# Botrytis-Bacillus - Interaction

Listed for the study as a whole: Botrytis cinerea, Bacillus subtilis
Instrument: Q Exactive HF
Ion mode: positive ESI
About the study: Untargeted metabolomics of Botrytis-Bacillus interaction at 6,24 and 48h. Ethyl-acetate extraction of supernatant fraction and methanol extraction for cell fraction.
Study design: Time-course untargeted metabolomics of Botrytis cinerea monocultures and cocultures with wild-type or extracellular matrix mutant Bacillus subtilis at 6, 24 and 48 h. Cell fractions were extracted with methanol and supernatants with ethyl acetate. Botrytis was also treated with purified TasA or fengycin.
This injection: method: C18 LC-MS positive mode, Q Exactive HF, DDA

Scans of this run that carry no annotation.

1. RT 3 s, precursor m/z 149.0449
65.039 (91), 73.048 (544), 75.027 (330), 79.949 (96), 91.058 (999), 93.037 (584), 115.970 (347), 116.967 (180), 121.028 (339), 121.038 (110), 138.986 (154), 139.983 (109), 143.977 (102), 149.045 (560)

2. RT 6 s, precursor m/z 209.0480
60.958 (112), 89.908 (125), 143.965 (184), 185.928 (128), 203.938 (999), 209.047 (148)

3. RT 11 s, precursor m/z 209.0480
52.933 (124), 61.080 (116), 203.939 (999), 209.047 (119)

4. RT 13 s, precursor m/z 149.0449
57.088 (85), 65.039 (116), 73.048 (508), 75.027 (302), 91.058 (999), 93.037 (558), 94.036 (84), 100.067 (90), 107.907 (109), 115.970 (269), 116.966 (130), 121.029 (245), 121.039 (116), 121.064 (106), 143.928 (111), 149.044 (702)

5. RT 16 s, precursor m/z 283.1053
73.047 (126), 75.044 (98), 91.058 (262), 148.974 (141), 149.945 (93), 176.969 (410), 196.825 (82), 268.974 (999), 283.104 (961)

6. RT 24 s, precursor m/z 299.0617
70.064 (50), 91.058 (92), 130.982 (78), 184.993 (161), 199.008 (51), 224.191 (109), 283.030 (203), 285.027 (158), 299.062 (999)

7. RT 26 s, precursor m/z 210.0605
55.935 (80), 70.066 (88), 116.966 (164), 121.115 (53), 130.982 (756), 144.998 (999), 156.997 (122), 164.846 (54), 185.029 (773), 187.044 (238)

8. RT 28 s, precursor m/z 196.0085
55.935 (76), 80.945 (176), 98.955 (61), 116.966 (403), 130.982 (999), 131.953 (120), 144.961 (83), 144.997 (613), 153.997 (190), 168.064 (66), 171.013 (361), 172.992 (630), 173.028 (82)

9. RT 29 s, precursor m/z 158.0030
72.081 (49), 78.998 (81), 97.008 (351), 106.992 (205), 113.060 (45), 125.003 (999)

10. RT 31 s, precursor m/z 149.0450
51.939 (114), 65.039 (219), 67.913 (101), 73.047 (427), 75.027 (216), 91.058 (999), 93.037 (607), 121.029 (472), 121.038 (122), 121.065 (134), 149.044 (628)

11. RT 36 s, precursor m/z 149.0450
73.047 (340), 75.027 (232), 91.058 (999), 93.037 (469), 121.029 (259), 121.065 (114), 149.045 (379)

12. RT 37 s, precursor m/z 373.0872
72.035 (46), 91.058 (69), 183.229 (40), 204.997 (57), 224.183 (119), 272.004 (54), 323.049 (77), 341.061 (180), 355.077 (79), 359.072 (999), 373.086 (115)

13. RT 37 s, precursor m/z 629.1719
204.997 (41), 223.821 (104), 235.018 (67), 272.004 (46), 323.050 (51), 341.062 (241), 359.021 (56), 359.072 (999), 369.054 (233), 583.171 (52), 601.175 (142)

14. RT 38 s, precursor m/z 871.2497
66.066 (62), 165.148 (65), 303.308 (71), 303.342 (84), 333.052 (318), 351.019 (999), 352.021 (292), 357.786 (68)

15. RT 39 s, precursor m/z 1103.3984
235.020 (44), 323.051 (61), 341.061 (173), 358.074 (55), 359.072 (999), 583.166 (282), 600.178 (56), 601.177 (981)

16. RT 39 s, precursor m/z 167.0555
129.985 (459), 143.897 (176), 144.001 (999), 167.055 (437)

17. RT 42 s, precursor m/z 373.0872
91.058 (87), 156.179 (48), 219.186 (93), 219.217 (238), 224.217 (49), 323.053 (86), 341.060 (185), 355.078 (93), 359.072 (999), 373.085 (104)

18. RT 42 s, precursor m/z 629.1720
204.997 (57), 224.988 (75), 235.018 (48), 323.050 (115), 341.061 (266), 359.072 (999), 369.056 (284), 583.167 (53), 601.174 (256)

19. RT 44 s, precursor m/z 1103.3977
204.996 (43), 323.050 (73), 341.062 (192), 358.075 (85), 359.072 (999), 583.167 (200), 600.179 (42), 601.177 (952)

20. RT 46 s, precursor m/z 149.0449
65.039 (142), 73.047 (419), 75.027 (356), 79.949 (111), 91.058 (999), 93.037 (570), 115.971 (169), 121.029 (434), 149.045 (571)

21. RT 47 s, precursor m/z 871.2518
118.140 (55), 224.196 (117), 333.053 (352), 334.054 (59), 351.019 (999), 352.021 (192), 470.758 (53)

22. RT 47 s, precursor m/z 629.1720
204.997 (67), 218.908 (206), 235.019 (76), 341.062 (262), 359.072 (999), 369.055 (216), 583.166 (70), 601.176 (163)

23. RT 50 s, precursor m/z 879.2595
107.049 (57), 148.952 (46), 238.179 (48), 297.229 (45), 303.317 (54), 341.061 (168), 358.031 (64), 359.026 (999), 359.072 (470), 709.249 (56)

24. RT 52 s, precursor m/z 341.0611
73.047 (198), 91.058 (453), 94.911 (134), 204.998 (347), 224.195 (301), 235.019 (409), 256.044 (187), 341.061 (999)

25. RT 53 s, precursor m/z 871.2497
62.046 (44), 170.051 (44), 224.109 (104), 310.301 (47), 333.054 (394), 334.055 (72), 350.023 (51), 351.019 (999), 351.067 (65), 352.021 (234)

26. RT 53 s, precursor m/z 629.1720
204.997 (96), 224.211 (57), 235.020 (56), 270.059 (42), 272.003 (43), 323.052 (82), 341.062 (250), 359.072 (999), 369.055 (277), 583.169 (46), 601.174 (218)

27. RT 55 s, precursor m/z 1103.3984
204.996 (43), 222.801 (99), 235.018 (41), 323.051 (68), 341.061 (182), 358.075 (55), 359.072 (879), 495.132 (47), 583.169 (227), 600.181 (50), 601.178 (999)

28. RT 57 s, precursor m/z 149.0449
73.047 (445), 75.027 (264), 91.058 (999), 93.037 (455), 93.071 (89), 115.970 (96), 121.029 (392), 121.039 (125), 121.066 (103), 135.895 (89), 149.045 (497)

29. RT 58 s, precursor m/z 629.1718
204.998 (62), 235.019 (55), 272.002 (48), 323.052 (56), 341.061 (255), 359.072 (999), 369.056 (282), 583.170 (43), 601.177 (272)

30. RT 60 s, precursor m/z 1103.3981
341.061 (182), 358.075 (64), 359.071 (916), 583.164 (223), 600.179 (41), 601.065 (43), 601.177 (999)

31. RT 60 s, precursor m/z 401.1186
163.981 (60), 224.230 (126), 341.062 (179), 359.071 (999), 401.118 (66)

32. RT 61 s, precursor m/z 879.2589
93.913 (42), 107.049 (65), 148.125 (47), 157.206 (46), 212.934 (57), 224.226 (150), 246.052 (51), 341.062 (132), 358.029 (68), 359.026 (999), 359.073 (369), 664.868 (58)

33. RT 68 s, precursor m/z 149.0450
67.917 (124), 73.048 (492), 75.027 (184), 91.058 (999), 93.037 (358), 115.970 (278), 116.966 (140), 119.958 (89), 121.029 (505), 121.038 (94), 121.065 (156), 138.986 (152), 149.045 (572)

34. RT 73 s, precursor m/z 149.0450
73.047 (447), 75.027 (278), 91.058 (999), 93.037 (442), 113.964 (88), 115.970 (304), 116.966 (143), 121.029 (325), 138.986 (146), 149.045 (593)

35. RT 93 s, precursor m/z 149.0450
73.047 (425), 73.084 (95), 75.027 (253), 79.949 (120), 91.058 (999), 93.037 (468), 94.060 (99), 97.960 (119), 115.970 (298), 116.967 (133), 121.028 (336), 121.038 (123), 121.066 (137), 138.987 (133), 149.045 (593)

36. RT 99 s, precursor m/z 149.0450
73.047 (583), 75.027 (403), 81.071 (121), 91.058 (999), 93.037 (685), 115.970 (430), 116.966 (161), 121.029 (470), 121.065 (344), 138.986 (171), 149.045 (726)

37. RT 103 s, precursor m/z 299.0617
91.058 (41), 220.278 (142), 234.205 (43), 257.995 (49), 275.345 (39), 281.051 (71), 283.031 (170), 285.028 (142), 299.062 (999)

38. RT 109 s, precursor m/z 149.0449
73.047 (499), 75.027 (325), 79.949 (155), 91.058 (999), 93.038 (506), 101.087 (107), 103.063 (108), 112.978 (101), 115.970 (264), 116.966 (129), 121.029 (561), 121.038 (124), 121.065 (189), 149.044 (607)

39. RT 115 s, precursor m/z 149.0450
65.039 (129), 73.047 (402), 75.027 (286), 91.058 (999), 93.037 (542), 96.088 (99), 115.970 (290), 116.966 (182), 121.029 (517), 121.038 (122), 121.065 (146), 138.986 (156), 149.045 (593)

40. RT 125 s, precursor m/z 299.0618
63.018 (37), 143.095 (49), 220.281 (188), 266.998 (60), 267.113 (46), 283.028 (187), 285.028 (117), 299.062 (999)

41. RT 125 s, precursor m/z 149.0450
65.039 (168), 73.047 (419), 75.027 (334), 91.058 (999), 93.037 (611), 115.970 (352), 116.966 (232), 121.029 (468), 121.038 (119), 149.045 (527)

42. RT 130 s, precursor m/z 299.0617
91.058 (52), 106.987 (47), 120.952 (45), 220.282 (173), 283.029 (221), 285.030 (53), 299.062 (999)

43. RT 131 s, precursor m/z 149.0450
65.039 (93), 73.047 (619), 75.027 (283), 91.058 (999), 93.037 (546), 115.970 (271), 121.029 (320), 133.014 (113), 136.851 (84), 138.987 (168), 149.045 (616)

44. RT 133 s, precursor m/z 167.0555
65.971 (447), 75.915 (413), 115.970 (530), 121.046 (444), 167.055 (999)

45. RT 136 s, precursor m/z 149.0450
65.039 (143), 66.957 (90), 73.047 (453), 75.027 (188), 91.058 (999), 93.037 (547), 95.886 (88), 103.087 (91), 115.970 (275), 116.966 (126), 121.029 (300), 121.039 (89), 143.965 (99), 149.044 (538)

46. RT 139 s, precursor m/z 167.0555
107.086 (365), 120.080 (317), 121.084 (874), 121.100 (295), 143.978 (297), 167.055 (999)

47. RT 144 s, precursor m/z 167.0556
69.071 (285), 107.086 (625), 167.055 (999)

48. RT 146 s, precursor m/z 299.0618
69.034 (92), 107.085 (93), 116.071 (65), 135.081 (91), 222.827 (54), 224.241 (107), 267.000 (55), 283.030 (213), 285.029 (81), 299.062 (999)

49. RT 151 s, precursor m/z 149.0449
65.039 (170), 73.047 (472), 75.027 (313), 78.957 (109), 91.058 (999), 93.037 (483), 115.970 (320), 121.029 (432), 121.040 (97), 149.045 (669)

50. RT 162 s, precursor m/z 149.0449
65.039 (171), 73.047 (404), 75.027 (290), 91.058 (999), 93.037 (416), 115.970 (271), 121.029 (270), 149.045 (673)

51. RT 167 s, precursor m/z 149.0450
73.047 (537), 75.027 (271), 79.949 (139), 91.058 (999), 93.037 (583), 93.070 (170), 115.970 (387), 116.967 (146), 121.029 (515), 121.039 (118), 121.064 (245), 149.045 (727)
